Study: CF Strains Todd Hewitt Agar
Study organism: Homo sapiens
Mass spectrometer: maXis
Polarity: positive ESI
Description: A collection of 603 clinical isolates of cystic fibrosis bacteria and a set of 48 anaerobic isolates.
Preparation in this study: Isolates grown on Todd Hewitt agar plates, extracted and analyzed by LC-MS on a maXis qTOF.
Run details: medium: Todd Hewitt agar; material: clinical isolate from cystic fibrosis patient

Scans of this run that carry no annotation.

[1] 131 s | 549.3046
medium (5-30%):
394.0915 332.9201 173.1260 247.1357 295.1483 315.2029 549.3015 112.8662 434.2158 199.1158 243.1456 344.1487 226.1483 366.1230 202.0692 213.0922 217.0893 303.0590 159.0789 207.1174 547.3399 166.1024 547.2737 195.1552 365.0800 499.2094 120.0794 201.0954 268.0551 372.1368 143.0278 341.2228 529.2149 155.0827
large (above 30% of base peak):
129.1018 188.0702

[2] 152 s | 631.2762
medium (5-30%):
245.0947 374.1331 264.1109 567.2863 513.2982 181.1001 549.3227 341.1817 188.0741 351.1674 392.1411 302.1401 84.0471 254.1528 471.2998 166.0544 209.1304 155.0777 173.0971 276.1775 98.0604 497.2125 209.1092 390.1156 577.2609 597.3157 116.0777 167.0620 400.1842 439.7133 389.1778 518.2982 147.1172
large (above 30% of base peak):
263.1071 631.2791 244.1287

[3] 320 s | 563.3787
medium (5-30%):
219.1271 429.2145 418.1911 177.1222 269.0067 161.9984 129.1040 124.1244 380.1451 273.0124 322.9706 356.1115 123.1143 326.1652 476.6718 209.0320 219.0800 224.0690 308.2158 448.0949 225.1594 384.0971 188.0237 316.9931 507.2237 198.1159 229.0328 374.1522 474.2703 134.9250 159.0942 235.1472 313.7628 155.0903 411.2039
large (above 30% of base peak):
563.3787

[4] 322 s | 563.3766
medium (5-30%):
187.1088 352.2615 239.1204 229.1560 196.0784 433.9013 189.1237 135.0011 132.1043 346.1358 553.6696 322.1385 112.0589 183.1463 305.0454 202.1117 419.0286 486.2851 211.1554 216.1181 345.1823 433.1852 192.1015 401.0282 433.9759 524.2196 123.1142 251.1333 320.9621 346.2616 165.0691 261.1291 393.1453 102.0551 145.0463
large (above 30% of base peak):
563.3745

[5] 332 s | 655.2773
medium (5-30%):
151.0075 444.4609 473.9658 133.0630 169.1314 296.1630 177.0555 181.0802 213.1557 589.0116 652.4000 554.4029 136.0700 574.3028 148.0782 262.9208 299.1365 486.1831 251.1705 576.2577 226.1590 227.0927 244.1293 472.9147 265.1723 329.2049 495.7103 161.0681 157.0420 491.0078 156.0717 466.8775 483.1852 166.9770 254.1408
large (above 30% of base peak):
655.2763

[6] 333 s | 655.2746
medium (5-30%):
153.1084 263.1241 110.0685 140.1137 95.0619 323.1234 129.1058 447.1264 164.9309 285.0953 333.9797 353.9305 97.9934 140.0666 176.9709 394.2845 288.1545 301.1445 564.3093 501.8551 131.0050 240.1386 438.9296 598.4185 259.0863 282.9478 153.9902 215.9482 471.2391 592.8344 175.0299 447.2987 561.0509 279.1054 500.2798
large (above 30% of base peak):
655.2786

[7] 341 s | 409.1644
medium (5-30%):
227.1113 202.1541 120.0804 131.0020 328.1389 116.0767 254.1034 181.1181 186.9783 260.1278 264.9915 188.9651 169.1344 201.1407 336.0726 218.0835 277.0407 130.0833 204.9563 275.9763 389.7746 224.9633 250.0194 327.2105 226.1536 102.0611 127.0894 247.0641 270.1522 278.1006 221.0882 232.0601 129.1010 136.0791 149.1376
large (above 30% of base peak):
409.1625

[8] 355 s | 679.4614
medium (5-30%):
116.0724 147.1196 246.9951 564.1634 284.9982 380.1870 476.8184 184.0889 226.1639 174.9906 558.2861 130.0467 512.0965 101.0713 151.0077 249.1429 202.1539 300.0831 329.1007 233.9229 669.4495 418.0846 191.0804 432.7339 528.2960 571.0211 344.9271 500.8851 503.2950 130.9983 326.1682 335.0708 558.5632 534.1791 568.1366
large (above 30% of base peak):
679.4603

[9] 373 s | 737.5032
medium (5-30%):
438.2027 323.3091 118.0976 504.9871 217.1158 212.1995 197.0874 97.1100 325.2716 204.0892 250.1514 353.2135 438.2454 147.1101 356.9745 441.2282 161.0029 543.0097 112.0989 115.0393 225.1264 157.1169 272.1785 408.3665 439.1967 519.3064 607.5135 159.1016 242.8699 258.1437 310.1181 365.0081 506.2029 656.7653
large (above 30% of base peak):
737.5023 437.1928

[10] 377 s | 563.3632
medium (5-30%):
293.1693 130.0581 295.1813 380.9355 119.1237 104.9938 297.1392 414.3777 164.9311 401.2030 418.1903 187.1256 291.1490 158.9586 211.0512 410.9976 294.2336 468.2752 173.0919 312.2464 368.3537 382.8896 230.1620 295.0696 317.1765 381.1799 357.9138 405.9914 149.0161 407.1939 235.1193 294.1075 362.9370 426.9762
large (above 30% of base peak):
294.1827 292.1660

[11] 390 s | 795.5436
medium (5-30%):
299.1678 180.0174 526.9672 628.2513 175.0669 166.9772 732.5507 585.8373 690.2076 335.3692 590.9631 516.9879 539.7344 793.2721 645.0895 669.3621 702.0927 269.9722 115.0370 175.1485 480.9119 540.8989 693.0516 422.1919 176.0652 184.0242 676.0235 381.1411 500.9474 545.0308 792.8802 568.2977 646.0340 752.3590 331.9849
large (above 30% of base peak):
795.5435

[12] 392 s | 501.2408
medium (5-30%):
411.1917 337.1559 410.1921 475.2452 323.1614 179.1095 318.1466 317.1986 335.2020 336.1579 176.0525 354.1700 369.0341 371.2102 136.0543 194.8891 273.0651 353.0883 179.9725 211.1471 196.9900 408.9539 220.1643 255.9387 173.0793 222.0235 363.1197 149.0237 132.0474 179.8898 355.1558 411.2284
large (above 30% of base peak):
335.1541 409.1946 353.1659 317.1395

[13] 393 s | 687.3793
small (below 5%):
409.2453 685.4313 499.0857 499.2234 195.1166 164.9850 357.1475
medium (5-30%):
353.1692 410.1926 335.1564 317.1440 318.1476 354.1596 595.3359 411.1975 336.1587 167.0905
large (above 30% of base peak):
409.1901

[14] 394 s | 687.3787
medium (5-30%):
353.1618 323.1573 413.2723 354.1027 335.2015 164.9310 229.1526 364.2520 336.1611 323.1949 593.0958 578.5461 301.1687 239.1815 374.2063 216.1382 198.1210 476.3407 470.2126 549.4918 324.1623 409.1053 329.0031 451.2047 427.1115 595.2812 325.0631 598.2338 155.0058 317.1541 509.9795 577.0027 381.2033 391.2588
large (above 30% of base peak):
409.1891 410.1839

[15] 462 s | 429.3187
small (below 5%):
368.3460 242.8418 426.7050
medium (5-30%):
178.9999 160.1261 359.1483 67.9956 339.2282 145.1012 309.2816 130.9983 310.8709 137.0156 142.9398 394.3637 384.9617 371.1583 86.0951 194.0209 287.0961 337.2029 302.1767 153.0716 217.1243 95.0872 311.2938 292.0043 230.9981 369.3616 190.8469 157.1018 297.2351 427.2925 244.9467 324.3218
large (above 30% of base peak):
429.3195

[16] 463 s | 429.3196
small (below 5%):
427.3784
medium (5-30%):
309.2709 86.1006 95.0890 219.8274 182.0419 249.0298 151.0076 183.8272 207.0093 139.9888 275.1046 335.1942 115.0540 371.2357 164.9871 287.0690 355.2025 373.2148 193.1330 245.2328 271.8927 324.3216 339.2133 331.9447 150.9660 119.0824 240.9803 398.3012 427.1853 202.1073 309.2080 387.3913 337.1989 357.2276
large (above 30% of base peak):
429.3188

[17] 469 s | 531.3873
medium (5-30%):
437.7565 161.1264 327.2001 137.1321 190.0569 347.1598 97.0688 529.2928 133.0656 176.0600 229.1516 238.1468 431.7877 346.8424 135.1143 180.1482 502.7022 111.0762 149.9981 267.2064 297.2456 265.1825 384.9268 131.0507 394.1863 315.1901 522.2504 282.0894 412.2521 119.0891 179.1431 333.1016 154.1335 345.0602 150.9760
large (above 30% of base peak):
531.3876

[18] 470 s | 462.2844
medium (5-30%):
350.1564 181.1213 216.0976 403.2685 190.1200 166.0923 81.0724 254.0462 267.0180 253.1788 286.9919 124.9384 215.1430 231.1175 308.1432 208.1436 265.0175 290.1426 333.1779 343.2281 402.2671 137.1274 402.3139 437.3325 355.2076 48.9257 226.1505 326.3013 157.0222 163.1129 120.0826 352.1569 234.9732 160.1263 221.0733
large (above 30% of base peak):
462.2881

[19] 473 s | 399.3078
small (below 5%):
343.9679
medium (5-30%):
115.0434 337.2760 147.1389 270.8352 107.0859 157.0919 164.9292 202.0466 139.1085 210.9704 118.8787 159.0792 202.1059 343.2089 233.1058 228.0167 235.8118 357.2296 228.8911 161.1037 86.0988 182.9444 384.3458 360.2380 378.8394 133.1068 395.6716 170.0170 397.2351 212.8978 221.7861
large (above 30% of base peak):
399.3073

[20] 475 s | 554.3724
large (above 30% of base peak):
215.1459 357.1893 551.4218 186.1283 529.3843 441.2155 243.1178 365.0535 119.0978 306.1713 529.3480 436.9999 466.2430 258.1088 398.8892 199.1355 433.2548 407.2182 210.9907 227.1321 389.2546 552.1031 239.1480 339.2614 551.3424 205.1099 233.1065 314.8902 391.0349 175.0302 282.2765 371.7766 407.2786 469.0587 267.1902 175.1301

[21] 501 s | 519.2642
medium (5-30%):
303.0388 247.1643 364.1772 471.3276 378.3218 156.9477 250.7778 448.3181 276.1880 175.0883 173.0217 372.2296 175.0331 517.4465 120.0827 517.2931 196.7724 142.9473 246.0686 363.1953 308.1193 353.2700 251.0990 193.1225 250.9573 340.2477 343.2133 436.9793 363.1659 447.1824 263.1958 515.3146 177.1037 238.0706 412.4991
large (above 30% of base peak):
519.2659

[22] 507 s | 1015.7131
medium (5-30%):
175.0383 519.2569 217.9251 685.5264 687.4457 682.9632 521.2610 545.3136 543.4966 680.3370 685.5684 308.9711 762.4979 679.6579 479.3446 688.4472 192.1181 355.2576 626.1016 703.4008 353.2724 559.1986 406.9539 760.3751 314.9893 350.2684 302.9002 446.2494 454.8191 813.3763 198.9702 355.2903 868.6785 664.5015
large (above 30% of base peak):
685.4372 686.4324

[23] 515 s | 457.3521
small (below 5%):
413.2583 399.3106 326.1185
medium (5-30%):
257.2600 380.9594 249.1842 184.8952 109.1406 455.3323 436.3690 178.1608 180.1191 441.3079 350.2945 195.0278 295.2273 255.1697 435.1987 192.0383 227.0605 271.1760 355.2267 163.0958 277.2230 208.1448 120.0914 455.4469 176.0655 371.2040 210.9707 211.1354 454.0818 436.1738 192.9705 447.1822
large (above 30% of base peak):
457.3508

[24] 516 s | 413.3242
small (below 5%):
119.0869 353.1686 87.9682 186.9102 214.1790
medium (5-30%):
194.1180 162.0665 299.2678 371.1576 137.0623 83.0913 153.0717 373.2576 45.9281 369.1327 301.1445 375.3806 302.2188 282.1329 207.0505 411.1296 229.0957 171.0060 398.2145 172.2010 214.1441 283.2617 300.1729
large (above 30% of base peak):
413.3258

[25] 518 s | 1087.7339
medium (5-30%):
426.2870 421.2561 257.9837 762.4963 685.4362 185.9519 701.4288 346.0244 410.3166 904.2343 392.2150 426.9539 548.4144 731.3725 1084.5674 385.8904 289.9324 427.2184 408.6552 636.4592 695.7438 135.0033 420.0133 422.8332 425.3600 428.8923 403.1602 421.3588 427.3031 933.1732 722.4861 466.4485 676.8504 526.0957 686.4288
large (above 30% of base peak):
425.2878

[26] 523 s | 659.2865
medium (5-30%):
495.3412 307.1770 362.8156 439.2099 526.3556 128.9540 379.2894 507.4642 522.4564 133.0998 520.1971 433.1846 176.0651 326.2686 155.0058 570.0095 656.4689 387.3992 484.2349 419.2425 655.2878 423.2461 491.3210 551.4351 552.3177 223.2033 313.2658 524.7195 624.1221 335.2963 362.0511 641.3130
large (above 30% of base peak):
659.2928 495.2667 551.3265 607.3950

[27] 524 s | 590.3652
medium (5-30%):
234.1515 423.2707 588.6021 262.1496 474.2735 588.5558 227.1079 113.1387 244.1383 418.2129 478.2422 293.1365 263.1492 281.1551 188.1378 338.0977 452.3329 277.1230 491.4136 203.1074 216.1295 302.1355 332.1948 335.1543 443.2342 358.2070 407.9602 347.7942 354.2262 124.0134 207.1389 216.2113 588.4381 118.1255 205.0926
large (above 30% of base peak):
590.3627

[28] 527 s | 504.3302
medium (5-30%):
190.1264 163.1098 501.3703 237.1329 249.1101 386.2344 305.1737 320.8301 502.3175 181.1296 442.2975 254.1346 306.1955 441.9840 236.1257 445.3075 333.2357 441.7166 208.1302 397.0410 206.1172 91.0562 299.0923 261.1963 347.2571 85.0323 121.1085 164.1126 227.1048 209.1279 194.1207 313.3223
large (above 30% of base peak):
504.3304 332.1822 392.2038 444.3155

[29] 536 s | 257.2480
medium (5-30%):
186.0526 119.0848 188.0808 105.0347 214.0860 146.9390 196.0868 212.8980 228.9003 202.0948 200.0708 126.0050
large (above 30% of base peak):
146.0605 175.0607 147.0670

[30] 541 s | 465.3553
small (below 5%):
463.3244 109.1031 270.1848 311.0920 457.4808 207.0276
medium (5-30%):
353.2318 125.1029 463.3612 463.2902 133.0885 153.0594 222.2246 352.6980 354.2286 345.8288 209.1123 111.0406 238.1408 278.1403 442.1426 215.1372 260.1662 131.0872 293.1811 333.1960 189.1099 311.3027 368.3520 317.1626 172.0475 232.1387 361.2316 431.3170 306.2107
large (above 30% of base peak):
465.3562

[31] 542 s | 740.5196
medium (5-30%):
367.2809 600.5066 574.2123 601.5036 685.4230 113.1368 392.9323 125.1340 737.4908 255.1564 336.3860 697.3134 738.5200 366.2814 99.0769 242.2909 604.5331 120.9118 368.2853 121.9653 165.0146 341.2783 638.9449 402.1276 577.5212 410.3291 446.4338 475.3137
large (above 30% of base peak):
164.0076 599.4963 603.5312 740.5289 697.4852 120.9692 415.2205 698.4785

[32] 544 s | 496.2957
small (below 5%):
493.5362 258.9169 454.4071 236.0957 296.9233 429.2136 192.1453 257.9677
medium (5-30%):
307.1599 434.4807 149.0646 260.2525 381.3467 143.0895 411.2957 197.0174 155.0851 332.3761 218.0304 87.0996 185.1261 195.0884 327.2892 494.5403 129.0692 159.1014 237.1139 440.3240 299.2090 311.2986 264.1635 301.2171 378.2049 189.0769 197.0815
large (above 30% of base peak):
496.2962

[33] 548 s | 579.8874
medium (5-30%):
521.3909 577.3768 123.1185 369.3525 535.3135 576.2383 279.1782 124.8603 279.1284 449.3102 462.3695 291.2061 229.1403 145.0902 306.3201 157.1264 298.2019 394.3746 524.3182 87.0466 287.6820 300.8097 465.3065 369.4183 440.3214 273.1658 409.2577 495.1393 222.1174 405.3060 457.4116 576.4006 532.1218 576.4483 523.4083
large (above 30% of base peak):
368.3526

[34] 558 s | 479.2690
small (below 5%):
227.7586 243.8497 347.1942 332.1661 287.2748 476.2111 240.2282 286.1741 402.2311 345.1783 437.3032 471.7404 343.2163
medium (5-30%):
123.0788 460.2997 477.3114 337.1409 233.0816 302.2152 182.1843 214.9797 315.2324 133.0976 257.1066 259.1218 107.0859 168.1742 175.1301 145.1036 382.4153 419.1626 261.8039
large (above 30% of base peak):
479.2687

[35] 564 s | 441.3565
small (below 5%):
148.1246 331.1057 388.2102 182.8989 418.2192 347.2945
medium (5-30%):
95.0892 101.1134 132.9900 417.9306 119.0826 382.2290 128.9497 412.3614 439.4127 113.0966 346.1507 400.3041 278.2233 421.3024 405.4753 430.9498 381.3356 109.0990 166.0898 341.1940 353.1687 402.3072 277.9680 286.2382 403.2088 191.1191 223.1888 217.1158 426.3854
large (above 30% of base peak):
441.3569

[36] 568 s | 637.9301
medium (5-30%):
309.2918 371.2204 478.8385 183.2159 334.1686 469.9453 226.9460 332.1838 431.2726 635.9474 163.0776 306.1673 421.0281 204.1285 237.1129 269.8641 503.9364
large (above 30% of base peak):
87.0445 203.1241 319.2081 229.1485 175.1351 145.0939 636.4024 635.3829 302.2044 177.1217 262.1446 398.2575 200.1195 117.0907 265.0688 474.3642 283.1785 309.1905 233.1771

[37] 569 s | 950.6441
small (below 5%):
286.2611 883.5854 685.4625 291.2504 451.2594 349.2674 545.0255 786.2991 615.3575
medium (5-30%):
286.1801 289.1948 290.2173 287.1801 124.0908 287.1531 195.0105 259.1791 257.1795 578.5794 575.4946 831.3939 488.2939 618.5027 725.4275 285.1670 313.1178 375.9271 290.0947 650.2592 286.2144 838.4764 498.1655 763.4843 438.2551 577.5223
large (above 30% of base peak):
288.1960

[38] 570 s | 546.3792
medium (5-30%):
225.0784 434.2401 183.0666 544.3658 435.2549 544.4232 457.2088 137.0623 151.0958 210.0591 155.0712 433.9634 91.0525 506.3237 47.9669 255.0845 505.3267 167.0674 167.0904 237.0775 264.1251 377.2009 184.0747 185.0803 186.0796 115.0414 266.1320 162.9053 243.0838 267.0993 490.3088 343.7692 529.4897
large (above 30% of base peak):
546.3777 543.4219 432.2311

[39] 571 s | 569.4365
medium (5-30%):
364.2807 219.1740 311.2933 203.1362 126.0654 488.3304 341.7048 515.3956 121.0693 329.3466 241.1815 242.1055 308.2428 311.3623 244.8849 134.0881 307.2693 360.8576 514.4213 511.2723 567.3773 49.0454 163.1112 239.0556 567.5739 186.2153 300.1250 526.3066 545.4077 189.1183 466.4280
large (above 30% of base peak):
569.4332 363.2688 307.2061 251.1407 157.1006

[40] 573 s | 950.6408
medium (5-30%):
286.1821 289.1993 283.0314 287.1863 685.4274 523.4678 280.1891 291.2097 551.3509 685.4658 260.1754 537.8698 739.4045 290.1705 782.3854 463.3023 611.5172 729.6582 284.2634 622.1221 762.4960 447.0087 153.9409 345.0265 663.4753 764.5174 176.0650 687.4470 577.5260 650.2745 688.4272 242.8540 637.3921 427.2634 544.2787
large (above 30% of base peak):
288.1951
